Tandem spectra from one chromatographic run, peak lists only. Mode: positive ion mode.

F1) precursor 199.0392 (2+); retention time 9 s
strong (>30%): 175.9854 134.9963 116.9858 116.9723 98.9756
medium (5-30%): 162.4470 145.1346 132.2267 86.5980 63.4470 63.1852 57.6686 56.3437 56.1172 52.4971

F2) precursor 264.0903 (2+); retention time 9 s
strong (>30%): 225.0430 223.0640
medium (5-30%): 227.0215 180.0770 168.1912 162.0679 144.0778 120.0202 115.7349 103.4376 94.3033 93.8971 81.5288 60.2843 59.8332 59.6977

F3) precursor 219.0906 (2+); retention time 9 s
strong (>30%): 232.2860 230.5807 176.9831 154.9362 135.7542 134.9965 116.9863 98.9761 52.7913

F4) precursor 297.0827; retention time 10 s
strong (>30%): 283.0307 281.0524 181.0082 162.9976 80.9486
medium (5-30%): 132.9874 91.0580 82.9456 62.9826

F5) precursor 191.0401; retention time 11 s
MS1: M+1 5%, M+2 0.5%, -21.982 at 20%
strong (>30%): 191.0402
medium (5-30%): 173.0298
weak (<5%): 62.9826

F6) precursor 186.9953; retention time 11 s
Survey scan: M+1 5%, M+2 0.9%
strong (>30%): 104.9927

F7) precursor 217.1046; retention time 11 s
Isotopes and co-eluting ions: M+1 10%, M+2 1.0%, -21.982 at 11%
strong (>30%): 217.1046
weak (<5%): 176.0661 135.0029 98.9194 96.9222 82.9455 80.9485

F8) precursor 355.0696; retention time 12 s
strong (>30%): 191.0404 178.8991 91.0579 80.9485 62.9827
medium (5-30%): 355.0713 336.2500 303.0204 285.0096 245.7472 231.0332 181.0085 180.8962 164.1093 120.9406 98.9195 96.9222 82.9454 73.0474
weak (<5%): 57.0616

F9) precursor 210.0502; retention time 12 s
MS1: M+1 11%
strong (>30%): 210.0500
medium (5-30%): 176.2237 167.9119 167.8780 147.9135 146.0191

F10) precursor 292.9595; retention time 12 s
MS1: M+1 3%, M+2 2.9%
strong (>30%): 128.9536

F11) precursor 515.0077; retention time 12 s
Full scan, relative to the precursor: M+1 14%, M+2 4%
strong (>30%): 268.9984 186.9953 128.9536 104.9927
medium (5-30%): 80.9485
weak (<5%): 82.9455

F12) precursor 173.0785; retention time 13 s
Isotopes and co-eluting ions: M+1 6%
strong (>30%): 173.0785
weak (<5%): 154.0963 109.1015 90.9770 67.0552

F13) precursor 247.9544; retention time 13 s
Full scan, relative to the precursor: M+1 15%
strong (>30%): 105.9960 104.9929 82.9455

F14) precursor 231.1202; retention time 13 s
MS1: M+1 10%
strong (>30%): 231.1204 80.9485
medium (5-30%): 213.0221 104.9928 62.9825 53.0630

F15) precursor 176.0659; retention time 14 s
strong (>30%): 176.0655 134.0190
medium (5-30%): 158.0303 135.0032 86.9936 66.0756 62.9825
weak (<5%): 64.0113 51.0003

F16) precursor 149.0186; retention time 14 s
strong (>30%): 62.9826
medium (5-30%): 105.0340
weak (<5%): 121.0284

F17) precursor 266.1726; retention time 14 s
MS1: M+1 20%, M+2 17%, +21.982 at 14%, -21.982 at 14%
strong (>30%): 266.1727 134.0326 82.9456
medium (5-30%): 150.0135 105.9022 104.9925 73.8857 54.0117

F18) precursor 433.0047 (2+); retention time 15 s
strong (>30%): 186.9953 104.9927
medium (5-30%): 268.9985 128.9536 80.9485

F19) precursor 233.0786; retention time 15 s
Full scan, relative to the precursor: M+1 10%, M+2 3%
strong (>30%): 233.0791
medium (5-30%): 192.0999 192.0438 174.9949 105.8843 82.9457 71.0907 62.9825

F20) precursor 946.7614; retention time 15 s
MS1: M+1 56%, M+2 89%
strong (>30%): 755.8350 742.2029 543.7586 246.7627 244.9542

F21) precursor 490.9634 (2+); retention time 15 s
strong (>30%): 244.9540 186.9953 128.9537 104.9927 80.9486
medium (5-30%): 268.9982 258.8176 256.8213 198.8623 196.8654 162.9510 140.9036 138.9063 82.9456

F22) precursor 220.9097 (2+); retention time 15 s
strong (>30%): 80.9485
medium (5-30%): 104.9927

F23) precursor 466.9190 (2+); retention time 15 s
strong (>30%): 244.9539 186.9954 104.9927 80.9486
medium (5-30%): 268.9989 220.9097 162.9511 128.9536

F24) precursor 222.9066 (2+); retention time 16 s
strong (>30%): 82.9456 80.9485
medium (5-30%): 225.0427 104.9928
weak (<5%): 164.9204

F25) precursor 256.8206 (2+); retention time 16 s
strong (>30%): 82.9456 80.9485
medium (5-30%): 138.9065
weak (<5%): 140.9036

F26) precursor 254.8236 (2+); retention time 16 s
strong (>30%): 80.9486
medium (5-30%): 138.9065

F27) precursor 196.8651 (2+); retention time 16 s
strong (>30%): 80.9486

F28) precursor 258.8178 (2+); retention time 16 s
strong (>30%): 82.9456 80.9486
medium (5-30%): 140.9035
weak (<5%): 154.9692

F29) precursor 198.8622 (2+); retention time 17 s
strong (>30%): 82.9456 80.9486

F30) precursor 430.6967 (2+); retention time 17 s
strong (>30%): 80.9486
medium (5-30%): 256.8206 254.8238 198.8621 196.8651 140.9033 138.9065 82.9456

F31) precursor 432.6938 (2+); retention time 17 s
strong (>30%): 186.9954 104.9928 80.9486
medium (5-30%): 268.9990 256.8207 198.8621 196.8650 140.9037 138.9064 128.9537 82.9457

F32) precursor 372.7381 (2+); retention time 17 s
strong (>30%): 80.9485
medium (5-30%): 198.8619 196.8652 140.9034 138.9064 91.0580 82.9456

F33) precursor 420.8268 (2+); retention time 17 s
strong (>30%): 104.9927 82.9456 80.9486
medium (5-30%): 244.9543 222.9064 220.9098 198.8619 186.9948 162.9510 128.9535
weak (<5%): 140.9036

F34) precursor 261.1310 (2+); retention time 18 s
strong (>30%): 261.1309 96.9223
medium (5-30%): 82.9455 80.9485 62.9826
weak (<5%): 120.9666

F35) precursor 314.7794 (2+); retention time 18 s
strong (>30%): 80.9485
medium (5-30%): 198.8618 82.9456
weak (<5%): 196.8651 138.9066

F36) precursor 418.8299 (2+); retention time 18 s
strong (>30%): 80.9486
medium (5-30%): 244.9546 220.9097 196.8654 186.9955 162.9509 138.9064 128.9539 104.9928

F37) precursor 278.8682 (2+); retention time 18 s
strong (>30%): 80.9485
medium (5-30%): 104.9927

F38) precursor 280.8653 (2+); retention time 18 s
strong (>30%): 82.9456 80.9485
medium (5-30%): 104.9928

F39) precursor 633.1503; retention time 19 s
strong (>30%): 633.1453 268.9984 246.9508 244.9538 186.9954 128.9537 104.9927 82.9455 80.9486
medium (5-30%): 336.3273 292.9599 222.9065 210.1033 162.9513 96.9221 60.0734 54.0512

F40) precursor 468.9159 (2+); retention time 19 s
strong (>30%): 244.9540 186.9953 128.9536 104.9927 82.9455 80.9485
medium (5-30%): 268.9982 246.9508 222.9062 164.9478 162.9511

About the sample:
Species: Homo sapiens
Mass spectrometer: Thermo Scientific Q Exactive Orbitrap
Sample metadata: treatment: intracerebroventricular transplantation of allogeneic neural stem cells; material: cerebrospinal fluid; clinical group: secondary progressive multiple sclerosis; time: run-in start (before transplantation); method: lipidomics positive mode; time group: START
Project: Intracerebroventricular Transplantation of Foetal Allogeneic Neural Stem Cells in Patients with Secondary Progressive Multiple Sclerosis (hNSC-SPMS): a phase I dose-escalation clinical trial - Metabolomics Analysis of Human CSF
